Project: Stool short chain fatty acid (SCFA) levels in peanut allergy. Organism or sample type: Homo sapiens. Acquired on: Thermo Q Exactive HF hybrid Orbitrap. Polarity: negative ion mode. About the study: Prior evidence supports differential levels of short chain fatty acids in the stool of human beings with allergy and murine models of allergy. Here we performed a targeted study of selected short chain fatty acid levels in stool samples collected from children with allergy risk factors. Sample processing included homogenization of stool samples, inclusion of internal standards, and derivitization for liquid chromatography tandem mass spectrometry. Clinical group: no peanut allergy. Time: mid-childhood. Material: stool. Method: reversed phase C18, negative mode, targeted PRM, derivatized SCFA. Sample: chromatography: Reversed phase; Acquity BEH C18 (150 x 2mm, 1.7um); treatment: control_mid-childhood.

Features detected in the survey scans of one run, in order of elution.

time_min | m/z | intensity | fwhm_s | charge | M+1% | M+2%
10.19 | 443.0956 | 7.4e3 | 2 | - | - | -
10.19 | 162.9114 | 7.0e3 | 6 | - | - | -
10.19 | 428.1139 | 1.3e4 | 15 | - | - | -
10.19 | 349.2018 | 6.7e3 | 2 | - | - | -
10.19 | 169.0496 | 5.9e3 | 5 | - | - | -
10.19 | 285.1342 | 5.8e3 | 3 | - | - | -
10.19 | 187.9409 | 5.8e3 | 7 | - | - | -
10.20 | 400.9090 | 7.6e3 | 20 | - | - | -
10.20 | 385.9385 | 7.1e3 | 7 | - | - | -
10.20 | 488.0806 | 1.7e4 | 24 | - | - | -
10.20 | 285.2068 | 6.3e3 | 5 | - | - | -
10.20 | 403.8781 | 6.1e3 | 8 | - | - | -
10.21 | 460.0858 | 1.5e4 | 22 | - | - | -
10.21 | 237.0764 | 8.8e3 | 2 | - | - | -
10.21 | 493.0831 | 5.9e3 | 2 | - | - | -
10.21 | 285.1705 | 5.8e3 | 3 | - | - | -
10.21 | 269.0526 | 1.5e4 | 3 | - | - | -
10.21 | 491.0863 | 1.1e4 | 16 | - | - | -
10.21 | 175.0601 | 7.2e3 | 6 | - | - | -
10.21 | 228.9596 | 6.7e3 | 2 | - | - | -
10.21 | 174.9137 | 1.5e4 | 16 | - | - | -
10.21 | 271.1912 | 1.5e4 | 7 | - | - | -
10.21 | 288.9143 | 6.5e3 | 2 | - | - | -
10.21 | 430.9279 | 6.4e3 | 5 | - | - | -
10.21 | 315.8329 | 6.0e3 | 3 | - | - | -
10.22 | 205.0863 | 1.0e4 | 7 | - | - | -
10.22 | 235.8609 | 7.5e3 | 21 | - | - | -
10.22 | 285.0800 | 7.2e3 | 2 | - | - | -
10.22 | 151.0389 | 6.9e3 | 9 | - | - | -
10.22 | 280.9379 | 6.4e3 | 2 | - | - | -
10.22 | 342.9472 | 6.7e3 | 12 | - | - | -
10.22 | 441.1264 | 6.5e3 | 5 | - | - | -
10.22 | 337.8888 | 6.5e3 | 3 | - | - | -
10.22 | 159.9380 | 5.9e3 | 2 | - | - | -
10.23 | 373.1498 | 6.3e3 | 3 | - | - | -
10.23 | 283.0854 | 7.6e3 | 16 | - | - | -
10.23 | 432.8649 | 6.7e3 | 11 | - | - | -
10.23 | 309.8563 | 5.8e3 | 8 | - | - | -
10.24 | 397.0778 | 1.6e4 | 24 | - | - | -
10.24 | 425.0959 | 1.2e4 | 41 | - | - | -
10.24 | 417.0819 | 9.9e3 | 23 | - | - | -
10.24 | 371.1062 | 9.5e3 | 5 | - | - | -
10.24 | 461.1227 | 8.6e3 | 9 | - | - | -
10.24 | 270.0885 | 7.4e3 | 5 | - | - | -
10.24 | 277.1840 | 7.2e3 | 4 | - | - | -
10.24 | 480.2713 | 7.1e3 | 2 | - | - | -
10.24 | 274.8854 | 6.9e3 | 10 | - | - | -
10.24 | 399.1786 | 6.8e3 | 3 | - | - | -
10.24 | 345.1550 | 6.8e3 | 5 | - | - | -
10.24 | 401.1224 | 6.7e3 | 3 | - | - | -
10.24 | 314.1678 | 6.1e3 | 4 | - | - | -
10.24 | 316.9056 | 6.1e3 | 3 | - | - | -
10.24 | 449.1226 | 1.6e4 | 4 | - | - | -
10.24 | 174.9955 | 1.5e4 | 4 | - | - | -
10.24 | 287.1864 | 1.3e4 | 3 | - | - | -
10.24 | 161.0345 | 1.2e4 | 4 | - | - | -
10.24 | 381.1142 | 1.0e4 | 22 | - | - | -
10.24 | 385.1220 | 9.8e3 | 5 | - | - | -
10.24 | 443.1056 | 9.2e3 | 2 | - | - | -
10.24 | 181.0152 | 8.5e3 | 5 | - | - | -
10.24 | 235.9893 | 7.9e3 | 2 | - | - | -
10.24 | 439.1405 | 7.6e3 | 6 | - | - | -
10.24 | 159.1016 | 7.0e3 | 9 | - | - | -
10.24 | 159.9808 | 6.7e3 | 4 | - | - | -
10.24 | 277.9139 | 6.2e3 | 2 | - | - | -
10.24 | 180.8987 | 6.0e3 | 6 | - | - | -
10.25 | 399.9196 | 5.8e3 | 7 | - | - | -
10.25 | 369.9053 | 7.0e3 | 2 | - | - | -
10.25 | 337.1842 | 6.5e3 | 2 | - | - | -
10.25 | 243.9557 | 6.4e3 | 13 | - | - | -
10.26 | 196.9460 | 1.1e4 | 20 | - | - | -
10.26 | 203.0556 | 8.9e3 | 14 | - | - | -
10.26 | 320.8707 | 6.7e3 | 14 | - | - | -
10.26 | 168.9192 | 6.5e3 | 5 | - | - | -
10.26 | 187.1330 | 1.4e4 | 9 | - | - | -
10.26 | 396.1540 | 9.1e3 | 8 | - | - | -
10.26 | 337.2019 | 8.6e3 | 2 | - | - | -
10.26 | 323.1497 | 8.6e3 | 7 | - | - | -
10.26 | 187.8727 | 6.4e3 | 7 | - | - | -
10.26 | 254.9053 | 5.9e3 | 6 | - | - | -
10.27 | 236.8869 | 5.8e3 | 3 | - | - | -
10.27 | 217.9622 | 1.2e4 | 3 | - | - | -
10.27 | 209.9347 | 8.5e3 | 43 | - | - | -
10.27 | 381.0877 | 7.1e3 | 3 | - | - | -
10.27 | 283.1370 | 6.3e3 | 3 | - | - | -
10.28 | 318.0921 | 1.4e4 | 3 | - | - | -
10.28 | 361.2020 | 7.5e3 | 2 | - | - | -
10.28 | 394.8915 | 6.0e3 | 5 | - | - | -
10.28 | 285.1705 | 1.5e4 | 3 | - | - | -
10.28 | 259.9090 | 6.6e3 | 3 | - | - | -
10.28 | 197.9223 | 6.4e3 | 3 | - | - | -
10.29 | 305.0816 | 1.9e4 | 3 | - | - | -
10.29 | 315.0733 | 7.3e3 | 3 | - | - | -
10.30 | 359.1707 | 1.4e4 | 4 | - | - | -
10.30 | 342.1459 | 6.7e3 | 4 | - | - | -
10.30 | 187.8727 | 5.8e3 | 3 | - | - | -
10.30 | 323.1148 | 9.7e3 | 2 | - | - | -
10.30 | 239.9346 | 6.3e3 | 3 | - | - | -
10.31 | 201.0761 | 5.8e3 | 6 | - | - | -
10.31 | 477.1061 | 8.6e3 | 2 | - | - | -
